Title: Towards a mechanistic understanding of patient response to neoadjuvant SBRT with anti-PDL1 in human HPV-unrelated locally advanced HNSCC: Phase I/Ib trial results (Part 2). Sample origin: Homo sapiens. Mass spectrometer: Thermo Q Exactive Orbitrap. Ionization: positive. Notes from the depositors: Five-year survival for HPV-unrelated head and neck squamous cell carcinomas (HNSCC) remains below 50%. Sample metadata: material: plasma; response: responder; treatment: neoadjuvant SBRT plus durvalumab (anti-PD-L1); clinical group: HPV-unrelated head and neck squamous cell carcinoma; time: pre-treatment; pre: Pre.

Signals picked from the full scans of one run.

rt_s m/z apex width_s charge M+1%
240 139.963 2.9e5 12 - -
240 90.005 2.4e5 3 - -
240 105.963 1.0e5 4 - -
240 243.497 9.9e4 5 - -
240 170.985 9.8e4 15 - -
240 178.026 9.6e4 8 - -
240 113.021 9.2e4 4 - -
240 359.818 8.9e4 3 - -
240 244.497 7.2e4 2 - -
241 151.980 7.5e4 5 - -
241 165.994 1.2e5 16 - -
241 78.999 7.3e4 5 - -
241 127.972 1.5e5 18 - -
241 125.964 2.4e5 18 - -
241 126.955 2.2e5 21 - -
241 147.970 2.2e5 10 - -
241 131.023 1.1e5 5 - -
241 212.011 1.1e5 11 - -
241 170.981 8.6e4 12 - -
241 176.996 5.5e4 2 - -
242 267.901 1.2e5 15 - -
242 199.999 1.0e5 5 - -
242 113.007 9.7e4 5 - -
242 138.480 2.9e5 7 - -
242 201.991 1.7e5 14 - -
242 202.509 1.6e5 16 - -
242 217.954 1.1e5 15 - -
242 236.938 9.7e4 14 - -
242 184.961 9.6e4 7 - -
242 73.532 8.3e4 4 - -
242 316.927 7.9e4 4 - -
242 115.527 7.9e4 2 - -
242 238.462 5.9e4 7 - -
242 304.891 3.0e5 12 - -
242 276.896 1.5e5 20 - -
242 168.484 1.4e5 3 - -
242 185.115 1.3e5 16 - -
242 166.476 8.3e4 5 - -
243 294.862 3.5e5 10 - -
243 299.912 2.8e5 7 - -
243 197.001 2.7e5 9 - -
243 234.956 2.1e5 14 - -
243 138.991 1.8e5 5 - -
243 295.896 1.3e5 19 - -
243 172.990 1.2e5 3 - -
243 144.043 1.0e5 7 - -
243 134.530 9.6e4 7 - -
243 378.041 9.4e4 8 - -
243 168.994 9.0e4 7 - -
243 296.861 8.8e4 14 - -
243 89.011 7.3e4 6 - -
243 252.936 6.9e4 8 - -
243 303.900 6.2e4 2 - -
243 258.886 5.9e4 2 - -
243 188.512 1.3e5 8 - -
243 356.009 8.3e4 20 - -
243 229.011 7.9e4 13 - -
243 178.009 7.6e4 9 - -
243 342.015 6.9e4 28 - -
243 251.928 6.9e4 5 - -
243 101.011 5.9e4 3 - -
243 117.028 3.8e5 4 - -
243 306.891 1.5e5 14 - -
243 98.984 1.3e5 34 - -
243 235.973 1.2e5 5 - -
243 490.997 8.6e4 9 - -
243 96.972 7.9e4 4 - -
243 219.981 7.8e4 2 - -
243 149.966 6.9e4 7 - -
244 72.937 2.7e5 4 - -
244 197.992 2.7e5 18 - -
244 133.033 1.5e5 3 - -
244 283.262 6.9e4 2 - -
244 181.996 1.5e5 2 - -
244 193.006 9.1e4 11 - -
244 159.963 8.2e4 10 - -
244 114.518 7.0e4 2 - -
244 277.965 6.8e4 10 - -
245 252.071 3.9e5 13 - -
245 127.967 2.9e5 22 - -
245 200.991 1.5e5 18 - -
245 208.028 4.7e4 3 - -
245 177.087 6.0e4 3 - -
245 250.075 4.5e4 3 - -
245 210.024 3.2e5 16 - -
245 214.003 1.4e5 24 - -
245 188.998 1.1e5 15 - -
245 102.066 9.4e4 10 - -
245 101.011 7.2e4 3 - -
245 244.997 6.6e4 3 - -
245 247.467 6.4e4 3 - -
245 310.021 5.6e4 4 - -
246 224.076 3.2e5 12 - -
246 205.045 1.2e5 12 - -
246 280.932 7.6e4 3 - -
246 121.971 6.3e4 14 - -
246 208.020 5.2e4 4 - -
246 120.025 1.7e5 2 - -
246 133.033 1.5e5 2 - -
246 217.998 1.0e5 15 - -
246 228.986 8.4e4 9 - -
246 172.996 7.6e4 12 - -
246 348.014 6.9e4 4 - -
246 517.959 6.1e4 3 - -
246 121.023 5.5e4 2 - -
246 204.025 1.2e5 15 - -
246 187.960 5.2e4 7 - -
246 354.285 3.6e4 2 - -
247 112.987 5.4e4 3 - -
247 187.981 4.8e4 3 - -
247 162.002 1.5e5 17 - -
247 189.997 1.2e5 15 - -
247 241.998 8.6e4 17 - -
247 183.982 5.4e4 3 - -
248 163.998 1.2e5 14 - -
248 191.993 8.2e4 16 - -
248 208.029 4.4e4 3 - -
248 127.073 4.2e4 8 - -
248 159.965 6.2e4 11 - -
248 184.485 4.7e4 3 - -
249 90.008 2.8e5 4 - -
249 156.966 1.8e5 23 - -
249 161.003 1.6e5 16 - -
249 307.889 1.5e5 17 - -
249 164.995 1.1e5 16 - -
249 258.886 7.5e4 5 - -
249 113.007 6.4e4 4 - -
249 238.004 6.3e4 6 - -
249 101.011 6.3e4 3 - -
249 329.030 5.6e4 12 - -
249 235.973 5.5e4 3 - -
249 164.006 5.2e4 10 - -
249 105.963 4.7e4 4 - -
249 230.982 6.7e4 14 - -
249 335.909 6.6e4 11 - -
249 316.927 5.6e4 2 - -
249 125.956 5.4e4 7 - -
250 164.001 7.0e4 13 - -
250 117.935 4.6e4 13 - -
251 297.861 9.1e4 14 - -
251 91.507 8.0e4 4 - -
251 204.989 5.0e4 13 - -
251 363.035 4.8e4 4 - -
251 130.050 4.3e4 3 - -
251 181.033 4.1e4 4 - -
251 94.547 4.0e4 3 - -
251 298.942 4.0e4 4 - -
251 142.997 3.9e4 2 - -
251 355.011 1.2e5 27 - -
252 359.007 4.3e4 17 - -
252 210.009 3.9e4 3 - -
252 316.927 3.9e4 1 - -
252 105.963 3.6e4 5 - -
252 135.101 4.0e4 2 - -
252 250.941 5.3e4 16 - -
253 142.123 5.0e4 5 - -
253 310.022 4.9e4 23 - -
253 247.965 3.6e4 5 - -
253 149.966 5.5e4 10 - -
253 187.007 3.4e4 3 - -
253 133.101 3.8e4 5 - -
253 128.971 3.8e4 3 - -
254 189.959 2.0e5 24 - -
254 357.008 6.6e4 20 - -
254 305.919 5.1e4 5 - -
254 175.012 4.7e4 12 - -
254 172.152 4.1e4 2 - -
254 244.997 3.9e4 5 - -
254 258.886 3.5e4 3 - -
254 187.981 4.2e4 5 - -
254 228.232 3.6e4 2 - -
254 389.989 3.4e4 2 - -
255 122.060 3.5e4 4 - -
255 84.057 1.4e5 5 - -
255 90.008 9.5e4 4 - -
255 172.996 5.0e4 6 - -
255 290.912 3.9e4 6 - -
255 153.033 3.2e4 3 - -
255 236.957 8.1e4 19 - -
255 303.883 8.1e4 20 - -
255 201.972 6.3e4 3 - -
255 146.961 4.0e4 29 - -
255 89.071 4.0e4 2 - -
255 316.927 3.5e4 4 - -
256 133.033 5.0e4 3 - -
256 132.035 1.5e5 3 - -
256 101.010 4.7e4 21 - -
257 172.152 3.5e4 10 - -
257 116.107 3.1e4 8 - -
257 288.003 3.0e4 11 - -
258 348.014 5.3e4 10 - -
258 210.009 3.8e4 5 - -
258 135.926 3.1e4 2 - -
258 202.996 2.9e4 2 - -
258 105.520 3.3e4 3 - -
258 199.169 3.7e4 2 - -
258 199.180 3.3e4 3 - -
259 488.961 3.8e4 7 - -
259 184.946 3.6e4 2 - -
259 203.971 3.3e4 3 - -
259 75.935 2.8e4 3 - -
259 290.912 3.2e4 2 - -
259 132.066 3.0e4 2 - -
260 112.520 2.8e5 3 - -
260 176.927 3.7e4 8 - -
260 136.022 3.6e4 5 - -
260 305.919 3.0e4 3 - -
260 105.016 2.6e4 3 - -
260 120.026 4.0e4 3 - -
260 135.102 3.4e4 5 - -
260 88.004 2.8e4 4 - -
261 109.524 3.9e4 2 - -
261 191.983 3.2e4 3 - -
261 215.128 3.1e4 2 - -
261 128.071 2.9e4 6 - -
261 117.965 3.6e4 3 - -
261 99.092 3.2e4 8 - -
261 202.996 3.1e4 2 - -
261 207.985 2.8e4 4 - -
261 128.971 3.3e4 27 - -
261 199.180 3.3e4 1 - -
261 153.033 3.2e4 3 - -
261 81.053 3.1e4 2 - -
261 290.912 2.8e4 4 - -
261 112.076 2.7e4 4 - -
263 195.138 2.9e4 4 - -
263 144.102 2.8e4 3 - -
263 127.039 2.8e4 2 - -
263 162.984 2.7e4 2 - -
263 99.080 2.3e4 4 - -
263 118.065 2.3e4 4 - -
263 75.935 3.0e4 9 - -
264 98.955 3.0e4 5 - -
264 135.080 2.6e4 2 - -
264 72.044 2.5e4 3 - -
264 269.902 3.1e4 4 - -
264 291.951 2.8e4 6 - -
265 190.050 3.4e4 4 - -
265 194.117 2.2e4 3 - -
265 110.522 3.5e5 3 - -
265 382.989 4.3e4 5 - -
265 389.988 3.7e4 10 - -
265 488.960 3.6e4 5 - -
265 199.180 3.4e4 11 - -
265 215.010 3.1e4 6 - -
265 94.065 3.1e4 9 - -
265 192.967 3.0e4 3 - -
265 142.086 3.0e4 10 - -
266 252.943 2.9e4 28 - -
266 163.075 2.9e4 5 - -
266 123.080 2.1e4 3 - -
266 127.087 3.0e4 7 - -
266 123.117 2.9e4 6 - -
266 127.039 2.5e4 2 - -
266 185.153 2.2e4 2 - -
267 83.085 2.6e4 4 - -
268 109.022 2.0e5 1 - -
268 237.020 3.7e4 3 - -
268 105.520 3.1e4 9 - -
268 181.122 2.8e4 3 - -
268 359.007 2.8e4 2 - -
268 235.169 3.4e4 13 - -
268 307.082 2.4e4 5 - -
268 378.041 2.7e4 3 - -
268 172.153 2.6e4 2 - -
269 170.985 2.9e4 8 - -
269 121.971 2.8e4 6 - -
269 170.949 2.3e4 2 - -
269 173.030 2.8e4 10 - -
269 354.285 2.7e4 11 - -
269 158.081 2.8e4 3 - -
269 308.898 2.8e4 18 - -
270 202.974 3.5e4 4 - -
270 290.912 2.8e4 5 - -
270 136.022 2.6e4 4 - -
270 227.200 2.5e4 5 - -
270 293.910 2.8e4 8 - -
270 204.989 3.3e4 5 - -
270 335.909 2.9e4 2 - -
270 208.190 2.6e4 3 - -
271 132.531 2.9e5 1 - -
271 112.520 1.3e5 17 - -
271 153.938 3.5e4 4 - -
271 169.960 3.5e4 22 - -
271 135.102 3.3e4 8 - -
271 116.082 3.3e4 3 - -
271 133.097 2.8e4 2 - -
271 173.977 2.5e4 4 - -
271 294.883 2.5e4 7 - -
271 155.967 2.4e4 3 - -
271 144.043 2.9e4 6 - -
272 389.988 3.2e4 2 - -
272 190.050 3.0e4 1 - -
272 139.039 2.4e4 3 - -
273 99.014 1.2e5 5 - -
273 202.996 2.9e4 11 - -
274 172.152 3.2e4 5 - -
274 173.984 3.0e4 20 - -
274 359.006 3.0e4 2 - -
274 269.902 2.8e4 4 - -
274 195.962 2.6e4 3 - -
274 112.076 2.6e4 10 - -
274 306.916 2.4e4 8 - -
275 123.117 3.2e4 21 - -
275 114.066 3.2e4 29 - -
275 171.138 3.1e4 11 - -
275 201.991 3.0e4 5 - -
275 230.982 2.9e4 9 - -
275 129.091 2.6e4 8 - -
275 117.934 2.5e4 4 - -
275 106.520 2.5e4 6 - -
275 223.096 2.2e4 3 - -
275 160.986 4.5e4 6 - -
275 157.122 2.9e4 14 - -
276 159.084 2.7e4 4 - -
276 227.200 2.4e4 2 - -
276 109.022 8.9e4 4 - -
276 187.931 2.9e4 7 - -
276 187.981 2.7e4 5 - -
276 97.040 2.7e4 7 - -
276 94.065 2.4e4 6 - -
277 217.954 3.2e4 4 - -
278 159.962 3.2e4 11 - -
278 99.014 1.2e5 3 - -
278 369.351 4.1e4 32 - -
278 382.989 2.5e4 4 - -
278 136.022 2.4e4 7 - -
278 241.998 2.4e4 3 - -
279 107.950 3.1e4 8 - -
279 354.285 2.9e4 3 - -
279 126.955 2.7e4 7 - -
279 137.096 2.5e4 4 - -
279 235.169 3.2e4 15 - -
279 292.913 3.1e4 12 - -
280 135.928 3.0e4 2 - -
280 159.084 2.8e4 11 - -
280 357.008 2.7e4 3 - -
280 221.994 2.7e4 1 - -
280 227.200 2.7e4 6 - -
280 247.943 2.6e4 4 - -
280 163.940 2.6e4 4 - -
280 110.009 2.5e4 3 - -
280 155.967 2.2e4 1 - -
280 176.983 2.2e4 2 - -
280 241.216 3.1e4 10 - -
280 181.122 2.6e4 9 - -
281 185.154 2.6e4 12 - -
281 176.927 3.4e4 23 - -
282 147.076 3.8e4 30 - -
282 230.982 3.2e4 10 - -
282 193.999 3.0e4 3 - -
282 371.997 2.9e4 9 - -
282 83.085 2.4e4 8 - -
282 109.022 8.7e4 6 - -
282 88.004 3.7e4 20 - -
282 126.055 3.3e4 18 - -
282 326.937 3.0e4 6 - -
282 138.055 3.0e4 8 - -
282 306.916 2.9e4 5 - -
282 101.096 2.7e4 3 - -
282 188.998 2.6e4 2 - -
282 209.154 2.4e4 10 - -
282 211.169 2.4e4 4 - -
283 118.943 2.3e4 7 - -
283 295.896 3.3e4 2 - -
283 202.996 3.3e4 14 - -
283 269.902 3.2e4 4 - -
283 107.950 3.0e4 5 - -
283 325.881 2.9e4 17 - -
283 97.065 2.7e4 13 - -
283 173.117 2.7e4 4 - -
283 192.968 3.1e4 4 - -
283 267.901 3.0e4 5 - -
283 294.883 2.7e4 9 - -
284 102.066 2.8e4 7 - -
284 139.018 2.7e4 4 - -
284 189.087 2.5e4 8 - -
284 118.527 3.6e4 3 - -
284 106.520 2.6e4 5 - -
285 229.011 3.5e4 11 - -
285 129.102 3.3e4 3 - -
285 123.080 3.3e4 24 - -
285 116.524 2.9e4 6 - -
285 119.975 2.5e4 8 - -
285 306.916 2.3e4 5 - -
285 99.014 1.1e5 9 - -
285 187.931 3.6e4 7 - -
285 112.076 3.3e4 4 - -
285 173.977 3.0e4 10 - -
285 127.112 2.8e4 10 - -
285 176.983 2.5e4 7 - -
285 175.511 2.4e4 4 - -
285 153.033 2.3e4 2 - -
285 224.040 2.2e4 3 - -
285 187.981 2.2e4 2 - -
285 138.055 2.5e4 4 - -
286 122.547 7.5e4 6 - -
286 81.521 3.7e4 16 - -
286 193.999 2.6e4 3 - -
286 160.985 3.7e4 9 - -
